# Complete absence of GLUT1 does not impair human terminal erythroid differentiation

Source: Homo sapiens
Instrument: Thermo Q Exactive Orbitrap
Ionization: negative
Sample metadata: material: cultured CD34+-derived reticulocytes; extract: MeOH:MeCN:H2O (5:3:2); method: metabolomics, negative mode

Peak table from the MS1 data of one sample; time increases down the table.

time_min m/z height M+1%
2.34 775.5973 6.8e3 -
2.34 243.1597 6.3e3 -
2.34 723.3881 2.2e4 -
2.34 409.2617 1.9e4 -
2.34 366.3456 1.7e4 -
2.34 75.0071 1.0e4 -
2.34 127.0386 8.6e3 -
2.34 199.0062 7.9e3 -
2.34 378.2755 6.5e3 -
2.34 221.0812 6.0e3 -
2.35 526.2935 2.4e4 -
2.35 911.5653 2.2e4 -
2.36 527.2532 2.0e4 -
2.36 275.2016 1.8e4 -
2.36 405.2858 1.7e4 -
2.36 521.3268 1.6e4 -
2.36 341.2695 1.1e4 -
2.36 299.2015 6.3e4 -
2.36 671.4166 2.8e4 -
2.36 145.0857 7.4e3 -
2.37 365.3421 7.2e4 -
2.38 579.3571 6.1e4 -
2.38 618.4843 5.6e4 40
2.38 642.5751 5.4e4 -
2.38 685.4623 5.2e4 -
2.38 403.3245 5.1e4 -
2.38 582.5100 4.7e4 -
2.38 515.1527 3.7e4 -
2.38 723.4792 2.5e4 -
2.38 509.2606 2.0e4 -
2.38 773.5339 1.7e4 -
2.38 573.4848 1.3e4 -
2.38 653.4584 1.3e4 -
2.38 741.5243 1.2e4 -
2.38 285.2433 9.2e3 -
2.38 117.0178 8.7e3 -
2.38 193.0860 8.2e3 -
2.38 216.0126 7.6e3 -
2.38 763.4189 3.3e4 -
2.38 71.0122 2.3e4 -
2.38 195.0442 1.4e4 -
2.38 198.0633 1.3e4 -
2.38 197.0134 1.2e4 -
2.38 536.5045 9.0e3 -
2.39 392.3083 7.1e4 15
2.39 243.0529 7.0e4 -
2.39 118.9254 6.5e4 -
2.39 227.0214 5.8e4 -
2.39 835.5327 5.1e4 -
2.39 817.5794 4.4e4 -
2.39 301.2170 4.4e4 -
2.39 225.0614 4.3e4 -
2.39 501.0864 3.8e4 -
2.39 507.1903 3.5e4 -
2.39 790.5378 3.1e4 68
2.39 74.9881 3.0e4 -
2.39 136.8973 2.9e4 -
2.39 465.3072 2.8e4 -
2.39 599.5004 2.6e4 48
2.39 537.3828 2.3e4 -
2.39 92.0201 2.0e4 -
2.39 745.5026 1.9e4 -
2.39 788.5223 1.9e4 -
2.39 762.5081 1.9e4 -
2.39 158.9743 1.8e4 -
2.39 684.4554 1.8e4 -
2.39 744.1396 1.7e4 -
2.39 365.0880 1.6e4 -
2.39 368.2179 1.5e4 -
2.39 73.0099 1.4e4 -
2.39 718.5292 1.3e4 -
2.39 912.5686 1.2e4 -
2.39 476.3851 1.2e4 -
2.39 678.4515 1.1e4 -
2.39 433.2626 1.0e4 -
2.39 367.2434 9.8e3 -
2.39 378.3036 9.4e3 -
2.39 763.5900 9.2e3 -
2.39 199.0967 9.1e3 -
2.39 133.9903 8.9e3 -
2.39 112.0389 8.8e3 -
2.39 698.4695 4.7e4 97
2.39 596.5258 4.6e4 36
2.39 711.4774 4.4e4 100
2.39 724.4860 3.8e4 72
2.39 837.5478 3.6e4 -
2.39 377.2730 3.3e4 -
2.39 455.2677 3.1e4 -
2.39 685.9643 3.1e4 115
2.39 697.4620 2.9e4 98
2.39 524.1114 2.3e4 -
2.39 583.5134 2.2e4 -
2.39 468.2340 1.9e4 -
2.39 285.0648 1.9e4 -
2.39 869.6104 1.8e4 -
2.39 211.0454 1.8e4 -
2.39 568.3614 1.7e4 -
2.39 423.2700 1.7e4 -
2.39 841.5783 1.3e4 -
2.39 765.5602 1.0e4 -
2.39 431.3185 9.6e3 -
2.40 689.5820 5.7e4 -
2.40 778.5749 5.1e4 -
2.40 710.4713 4.3e4 -
2.40 469.2831 2.9e4 -
2.40 774.5442 2.6e4 -
2.40 743.5433 2.1e4 -
2.40 475.3910 1.9e4 -
2.40 582.3777 1.8e4 -
2.40 191.1068 1.7e4 -
2.40 481.3020 1.4e4 -
2.40 794.5694 1.4e4 -
2.40 861.5493 1.4e4 -
2.40 843.5936 1.4e4 -
2.40 521.2194 1.3e4 -
2.40 574.4786 1.3e4 -
2.40 677.4487 1.1e4 -
2.40 159.0287 9.6e3 -
2.40 97.0643 9.3e3 -
2.40 611.3831 7.8e3 -
2.40 388.2966 6.8e3 -
2.41 572.4813 3.1e4 -
2.41 241.1078 1.0e4 -
2.42 581.3569 1.0e4 -
2.42 789.6126 9.9e3 -
2.42 161.9345 7.7e3 -
2.43 339.2901 3.9e4 -
2.43 543.4811 1.9e4 -
2.43 452.2936 8.5e3 -
2.43 187.0966 6.8e4 -
2.43 771.5184 3.1e4 60
2.43 715.4429 2.1e4 -
2.43 199.1332 1.7e4 -
2.43 780.5865 8.8e3 -
2.43 125.0957 8.4e3 -
2.43 549.3825 6.8e3 -
2.43 313.1649 6.4e3 -
2.44 755.3457 1.8e4 -
2.44 509.3281 1.5e4 -
2.44 117.0178 7.2e3 -
2.44 99.0072 4.9e3 -
2.44 507.1901 2.6e4 -
2.44 306.1345 1.8e4 -
2.44 371.0654 1.0e4 -
2.44 485.2710 1.0e4 -
2.44 792.5582 9.8e3 -
2.44 311.2951 7.4e3 -
2.44 168.0291 7.1e3 -
2.44 159.1015 6.8e3 -
2.45 173.0808 4.4e4 -
2.45 580.3592 2.5e4 -
2.46 251.2013 2.0e4 -
2.46 871.5812 7.4e3 -
2.47 347.2590 4.1e4 -
2.47 671.4174 2.0e4 -
2.47 539.3383 1.6e4 -
2.47 797.5336 1.6e4 -
2.47 455.2485 1.4e4 -
2.47 613.5593 1.3e4 -
2.47 113.0593 7.9e3 -
2.47 142.9739 5.3e3 -
2.48 522.3898 1.7e4 -
2.48 397.2541 1.0e4 -
2.48 689.4954 7.3e3 -
2.48 692.4708 7.2e3 -
2.48 613.3329 6.4e4 43
2.48 803.5637 4.7e4 -
2.48 640.3520 4.3e4 -
2.48 887.5642 3.4e4 54
2.48 330.2914 2.2e4 -
2.48 910.4542 1.2e4 -
2.48 569.4967 1.0e4 -
2.48 814.5443 9.8e3 -
2.48 718.5297 9.3e3 72
2.48 142.9235 8.2e3 -
2.48 663.4873 8.1e3 -
2.48 839.4355 7.9e3 -
2.48 769.5560 7.4e3 -
2.48 339.2354 7.3e3 -
2.48 419.3004 7.3e3 -
2.48 687.4740 7.2e3 -
2.49 157.0858 6.3e4 -
2.49 765.5276 5.5e4 -
2.49 819.5504 2.4e4 -
2.49 158.0810 6.9e3 -
2.49 561.4370 6.9e3 -
2.49 216.0541 5.6e3 -
2.50 250.1444 4.4e4 -
2.50 553.3537 3.4e4 32
2.50 327.2540 1.2e4 -
2.50 197.0134 9.4e3 -
2.50 92.9997 7.3e3 -
2.50 472.2578 6.7e3 -
2.51 687.4109 1.4e4 -
2.51 221.0812 8.0e3 -
2.52 556.3042 3.6e4 34
2.52 452.2781 8.4e3 -
2.53 313.2383 1.0e4 -
2.53 149.9932 9.6e3 -
2.53 72.9914 8.4e3 -
2.53 466.3096 8.3e3 -
2.53 111.0073 7.3e3 -
2.53 705.4787 7.2e3 -
2.53 248.0797 6.3e3 -
2.53 868.6069 2.7e4 -
2.53 762.5850 2.7e4 -
2.53 161.9344 9.7e3 -
2.53 367.2436 7.2e3 -
2.53 373.2953 6.9e3 -
2.53 267.2327 6.9e3 -
2.54 838.5598 6.8e4 -
2.54 464.2775 2.8e4 -
2.54 744.5538 2.2e4 -
2.54 643.5756 1.8e4 -
2.54 690.5803 1.6e4 -
2.54 838.4327 1.5e4 -
2.54 798.5331 1.0e4 -
2.54 257.1028 9.9e3 -
2.54 392.2912 9.6e3 -
2.54 325.2746 9.3e3 -
2.54 804.6120 8.5e3 -
2.54 255.1962 7.6e3 -
2.54 229.1075 7.4e3 -
2.54 784.5140 7.4e3 -
2.54 612.3303 7.1e3 -
2.54 110.9742 7.1e3 -
2.54 134.0233 6.5e3 -
2.54 425.2670 6.3e3 -
2.55 475.3906 1.6e4 -
2.55 159.0650 1.4e4 -
2.55 145.0493 9.7e3 -
2.55 257.1391 6.9e3 -
2.55 586.5314 6.6e3 -
2.55 112.0137 5.4e3 -
2.56 309.2045 2.6e4 -
2.56 295.1887 2.2e4 -
2.56 635.4737 1.9e4 -
2.56 913.5806 1.9e4 39
2.56 786.5302 1.6e4 -
2.56 323.1892 1.6e4 -
2.56 860.5443 9.3e3 -
2.56 433.2626 9.1e3 -
2.56 701.5362 7.7e3 -
2.56 689.4955 7.5e3 -
2.57 299.2588 4.9e4 -
2.57 142.9235 9.4e3 -
2.57 112.0388 7.5e3 -
2.57 127.0386 7.1e3 -
2.57 183.1016 6.8e3 -
2.57 126.9998 4.0e4 -
2.57 839.5632 2.9e4 -
2.57 797.5348 1.6e4 -
2.57 788.5444 1.2e4 -
2.57 122.0314 1.1e4 -
2.57 507.1901 9.3e3 -
2.57 790.5957 8.3e3 -
2.57 90.0261 8.0e3 -
2.57 503.2083 7.8e3 -
2.57 219.1020 7.3e3 -
2.57 130.0495 6.3e3 -
2.57 351.0724 5.9e3 -
2.58 160.9342 6.1e4 -
2.58 161.9124 4.8e4 -
2.58 341.2694 4.7e4 23
2.58 306.1345 4.4e4 -
2.58 491.3162 4.2e4 27
2.58 478.2938 1.9e4 -
2.58 173.1171 1.1e4 -
2.58 159.0287 9.2e3 -
2.58 289.0868 8.3e3 -
2.58 161.0443 8.2e3 -
2.58 271.1185 7.8e3 -
2.58 141.9224 7.8e3 -
2.58 217.8532 7.3e3 -
2.58 139.0135 7.2e3 -
2.60 461.1156 1.9e4 49
2.61 433.3164 2.2e4 32
2.61 126.9035 6.2e3 -
2.61 237.1491 5.7e3 -
2.61 369.3005 5.6e3 -
2.62 419.3006 2.3e4 -
2.62 301.2170 2.3e4 -
2.62 409.2725 1.5e4 -
2.62 548.4242 7.6e3 -
2.62 297.2432 6.9e4 15
2.62 583.5124 2.1e4 35
2.62 457.3165 1.1e4 -
2.62 97.0643 7.4e3 -
2.62 749.5740 7.0e3 -
2.62 784.5143 6.2e3 -
2.63 507.3474 6.8e4 39
2.63 88.0388 1.2e4 -
2.63 131.0335 7.6e3 -
2.63 231.0869 7.1e3 -
2.64 550.3145 1.4e4 -
2.64 337.3112 9.2e3 -
2.64 775.5466 8.1e3 -
2.64 466.3090 5.3e3 -
2.64 373.2775 1.1e4 -
2.64 118.8982 1.1e4 -
2.64 135.0491 9.5e3 -
2.64 162.9125 8.9e3 -
2.64 125.8987 8.6e3 -
2.64 539.3249 5.7e3 -
2.64 112.9977 5.6e3 -
2.65 74.9890 3.0e4 -
2.65 92.0200 1.5e4 -
2.65 367.3577 6.4e3 -
2.65 832.6075 6.2e3 -
2.66 581.1400 6.8e4 50
2.66 298.0459 3.4e4 -
2.66 299.0436 3.0e4 -
2.66 609.5279 3.0e4 -
2.66 243.0529 1.0e4 -
2.66 146.9646 1.0e4 -
2.66 741.5245 7.4e3 -
2.66 93.0173 1.5e4 -
2.66 598.1298 9.7e3 -
2.66 271.1185 8.7e3 -
2.66 112.0389 7.6e3 -
2.66 151.0052 7.6e3 -
2.66 111.0072 7.2e3 -
2.66 503.2082 7.1e3 -
2.66 867.4665 6.2e3 -
2.67 842.5911 2.3e4 -
2.67 844.5624 1.3e4 -
2.67 289.0868 6.3e3 -
2.67 170.0447 5.7e3 -
2.68 747.5182 3.7e4 -
2.68 217.8533 7.3e3 -
2.68 787.5324 6.8e3 -
2.68 860.5440 6.5e3 -
2.68 571.5123 3.4e4 -
2.68 792.5268 2.6e4 57
2.68 828.5755 2.6e4 49
2.68 775.5974 1.1e4 -
2.68 726.5436 9.4e3 -
2.68 825.5482 8.0e3 -
2.68 871.5811 7.5e3 -
2.68 179.9878 4.9e3 -
2.69 733.5501 1.3e4 -
2.69 736.5273 1.2e4 -
2.69 736.4919 7.8e3 -
2.69 190.0136 7.3e3 -
2.69 366.2206 5.5e3 -
2.69 307.0774 5.1e3 -
2.70 299.2588 3.6e4 -
2.70 92.9264 1.3e4 -
2.70 103.0385 6.2e3 -
2.70 378.3035 6.6e3 -
2.71 161.9344 8.2e3 -
2.72 367.2435 5.9e3 -
2.72 433.3319 1.1e4 -
2.72 287.1135 7.3e3 -
2.72 433.2626 7.2e3 -
2.72 159.9412 5.8e3 -
2.72 298.1561 5.1e3 -
2.73 571.5122 6.9e4 40
2.73 779.5783 2.3e4 -
2.73 773.5335 2.0e4 -
2.73 478.2938 1.7e4 -
2.73 393.3005 1.4e4 -
2.73 719.5341 1.1e4 -
2.73 820.5511 1.1e4 -
2.73 119.9455 6.2e3 -
2.73 739.5365 5.9e3 -
2.74 710.9723 2.3e4 -
2.74 845.5663 1.4e4 60
2.74 832.5126 1.3e4 -
2.74 805.5786 1.1e4 -
2.74 864.5749 9.6e3 -
2.74 125.0230 9.2e3 -
2.74 701.5356 8.5e3 -
2.74 819.5931 8.5e3 -
2.74 841.5771 8.1e3 -
2.74 183.1016 7.7e3 -
2.74 715.6100 7.3e3 -
2.74 787.6730 7.1e3 -
2.74 187.0601 6.9e3 -
2.74 145.0493 6.5e3 -
2.74 596.1208 6.3e3 -
2.74 189.0579 5.8e3 -
2.74 347.2621 5.6e3 -
2.74 762.5078 6.1e4 51
2.74 158.0810 7.4e3 -
2.74 613.5590 7.3e3 -
2.74 867.4664 6.7e3 -
2.75 437.3271 2.0e4 -
2.75 548.4244 8.8e3 -
2.75 787.5327 5.9e3 -
2.76 475.3824 2.7e4 -
2.76 327.2541 1.1e4 -
2.76 763.5881 7.0e3 -
2.76 161.0344 6.9e3 -
2.76 150.0548 5.4e3 -
2.76 351.0724 4.6e3 -
2.77 150.0006 1.1e4 -
2.77 794.5369 9.3e3 -
2.77 273.1343 8.0e3 -
2.77 227.1284 6.4e3 -
